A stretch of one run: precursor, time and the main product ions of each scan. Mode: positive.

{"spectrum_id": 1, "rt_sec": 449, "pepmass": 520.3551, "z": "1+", "ions": [[60.083, 147], [67.056, 54], [81.072, 51], [86.099, 460], [93.072, 54], [104.110, 999], [125.004, 277], [170.141, 47], [184.079, 957], [520.354, 409]]}

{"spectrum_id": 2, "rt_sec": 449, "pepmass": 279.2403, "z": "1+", "ions": [[67.056, 992], [81.072, 999], [93.073, 125], [95.088, 920], [109.104, 320], [123.120, 184], [137.137, 136], [149.028, 123], [219.063, 131], [279.240, 387]]}

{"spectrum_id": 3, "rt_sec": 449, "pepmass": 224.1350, "ions": [[72.939, 175], [79.057, 210], [91.057, 176], [93.073, 651], [113.967, 688], [121.068, 231], [141.963, 468], [159.974, 523], [165.059, 431], [224.135, 999]]}

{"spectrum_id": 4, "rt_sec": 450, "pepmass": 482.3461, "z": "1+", "ions": [[57.072, 415], [71.088, 325], [81.072, 233], [85.104, 200], [95.088, 318], [109.105, 130], [149.101, 157], [211.213, 318], [285.251, 999], [303.262, 337]]}

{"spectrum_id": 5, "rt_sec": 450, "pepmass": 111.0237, "ions": [[50.080, 37], [55.056, 38], [62.937, 36], [70.067, 190], [79.001, 68], [88.007, 999], [93.048, 54], [97.012, 441]]}

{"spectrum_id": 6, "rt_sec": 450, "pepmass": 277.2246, "ions": [[55.056, 295], [67.056, 320], [79.057, 726], [81.072, 383], [91.057, 262], [93.073, 999], [95.088, 327], [107.089, 500], [121.105, 425], [277.224, 819]]}

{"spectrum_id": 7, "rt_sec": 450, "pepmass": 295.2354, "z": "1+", "ions": [[55.020, 804], [55.056, 447], [67.056, 520], [79.057, 345], [81.072, 778], [93.073, 473], [95.088, 489], [111.084, 999], [222.126, 576], [277.224, 991]]}

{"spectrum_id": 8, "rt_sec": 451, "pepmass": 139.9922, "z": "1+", "ions": [[54.907, 42], [55.031, 46], [57.937, 277], [58.067, 511], [69.072, 79], [70.067, 79], [72.083, 50], [83.063, 186], [116.975, 999]]}

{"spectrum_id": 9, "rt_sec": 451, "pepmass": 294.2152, "ions": [[57.072, 357], [67.056, 42], [137.064, 39], [161.101, 481], [165.060, 143], [175.117, 75], [179.112, 149], [203.113, 295], [221.124, 999], [277.188, 72]]}

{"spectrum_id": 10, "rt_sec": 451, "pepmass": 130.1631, "ions": [[57.072, 95], [74.026, 57], [74.099, 117], [78.001, 158], [84.083, 24], [87.007, 488], [88.115, 507], [96.012, 24], [113.967, 117], [130.163, 999]]}

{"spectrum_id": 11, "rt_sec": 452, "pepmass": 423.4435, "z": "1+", "ions": [[57.072, 65], [58.067, 534], [81.072, 172], [84.083, 999], [95.088, 43], [123.120, 354], [284.303, 61], [350.353, 59], [406.416, 50], [423.443, 898]]}

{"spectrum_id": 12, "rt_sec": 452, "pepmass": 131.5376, "ions": [[69.072, 36], [79.001, 79], [86.099, 814], [87.007, 37], [88.007, 999], [97.012, 432], [115.967, 135], [116.975, 31]]}

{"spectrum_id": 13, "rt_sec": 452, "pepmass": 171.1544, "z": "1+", "ions": [[55.056, 205], [72.047, 999], [83.088, 312], [89.074, 860], [171.154, 860]]}

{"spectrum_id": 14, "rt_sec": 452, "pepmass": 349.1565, "ions": [[67.056, 88], [72.939, 158], [178.985, 75], [227.058, 114], [281.106, 76], [289.098, 97], [291.114, 149], [329.129, 99], [331.144, 192], [349.156, 999]]}

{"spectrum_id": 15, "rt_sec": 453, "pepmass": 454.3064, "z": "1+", "ions": [[57.035, 101], [57.072, 297], [67.056, 54], [69.072, 46], [71.088, 183], [81.072, 76], [83.088, 62], [85.104, 124], [95.088, 100], [313.283, 999]]}

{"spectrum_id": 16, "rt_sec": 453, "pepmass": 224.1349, "ions": [[72.939, 169], [79.057, 248], [93.073, 726], [97.972, 187], [113.967, 641], [121.068, 217], [141.963, 378], [159.974, 435], [165.059, 452], [224.135, 999]]}

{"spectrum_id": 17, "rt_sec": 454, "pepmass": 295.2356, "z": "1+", "ions": [[67.056, 365], [71.088, 493], [79.057, 384], [81.072, 409], [93.073, 532], [95.088, 326], [99.083, 351], [135.121, 373], [179.148, 999], [277.224, 547]]}

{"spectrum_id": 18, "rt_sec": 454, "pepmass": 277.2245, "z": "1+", "ions": [[67.056, 461], [79.057, 617], [81.072, 527], [93.073, 999], [95.088, 404], [107.089, 508], [121.105, 408], [135.121, 559], [179.148, 603], [277.224, 862]]}

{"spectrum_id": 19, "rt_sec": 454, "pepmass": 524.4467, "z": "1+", "ions": [[69.072, 150], [81.072, 143], [95.088, 136], [109.104, 139], [137.137, 82], [149.100, 90], [165.096, 999], [205.128, 170], [425.353, 819], [443.365, 283]]}

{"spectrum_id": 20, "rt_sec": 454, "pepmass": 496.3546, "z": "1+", "ions": [[60.083, 57], [86.099, 295], [125.004, 184], [184.079, 999], [496.355, 45]]}

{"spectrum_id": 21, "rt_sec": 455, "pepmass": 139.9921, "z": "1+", "ions": [[57.937, 265], [58.067, 455], [69.072, 70], [70.067, 110], [72.083, 54], [83.063, 126], [111.971, 51], [116.975, 999]]}

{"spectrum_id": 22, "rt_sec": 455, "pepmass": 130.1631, "ions": [[57.072, 122], [74.026, 38], [74.099, 117], [78.001, 91], [86.009, 30], [87.007, 464], [88.115, 446], [96.012, 36], [113.967, 97], [130.163, 999]]}

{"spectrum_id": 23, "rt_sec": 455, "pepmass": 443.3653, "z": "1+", "ions": [[67.056, 101], [69.072, 222], [81.072, 317], [95.088, 234], [109.104, 194], [123.121, 95], [149.101, 185], [165.096, 999], [205.128, 132], [425.354, 103]]}

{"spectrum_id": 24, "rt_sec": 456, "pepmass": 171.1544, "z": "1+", "ions": [[55.056, 235], [72.047, 999], [83.088, 286], [89.074, 930], [171.154, 960]]}

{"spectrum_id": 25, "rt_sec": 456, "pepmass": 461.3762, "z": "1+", "ions": [[67.056, 116], [69.072, 211], [81.072, 268], [95.088, 202], [109.104, 120], [149.101, 103], [165.096, 999], [177.096, 89], [205.128, 140], [425.352, 195]]}

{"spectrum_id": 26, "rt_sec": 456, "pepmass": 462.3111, "ions": [[67.056, 168], [69.072, 312], [81.072, 429], [95.088, 355], [109.104, 166], [165.096, 999], [166.099, 176], [308.302, 188], [444.299, 210], [462.311, 334]]}

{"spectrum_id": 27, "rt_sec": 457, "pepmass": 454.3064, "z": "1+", "ions": [[57.035, 72], [57.072, 295], [62.062, 314], [67.056, 83], [71.088, 164], [81.072, 120], [95.088, 97], [282.288, 96], [313.283, 999], [393.250, 88]]}

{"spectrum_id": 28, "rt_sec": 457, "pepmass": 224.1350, "ions": [[72.939, 193], [79.057, 223], [91.057, 191], [93.073, 705], [113.967, 836], [121.068, 235], [141.963, 504], [159.974, 603], [165.060, 447], [224.135, 999]]}

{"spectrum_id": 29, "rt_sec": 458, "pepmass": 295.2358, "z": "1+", "ions": [[67.056, 414], [69.072, 296], [79.057, 288], [81.036, 464], [81.072, 402], [93.073, 289], [95.052, 282], [107.089, 212], [151.116, 342], [277.224, 999]]}

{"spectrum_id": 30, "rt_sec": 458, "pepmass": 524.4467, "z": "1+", "ions": [[81.072, 316], [95.088, 240], [109.104, 173], [137.136, 160], [149.100, 207], [165.096, 999], [167.076, 164], [205.128, 194], [425.354, 555], [443.366, 360]]}

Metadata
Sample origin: Mus musculus
Instrument: Q Exactive
Study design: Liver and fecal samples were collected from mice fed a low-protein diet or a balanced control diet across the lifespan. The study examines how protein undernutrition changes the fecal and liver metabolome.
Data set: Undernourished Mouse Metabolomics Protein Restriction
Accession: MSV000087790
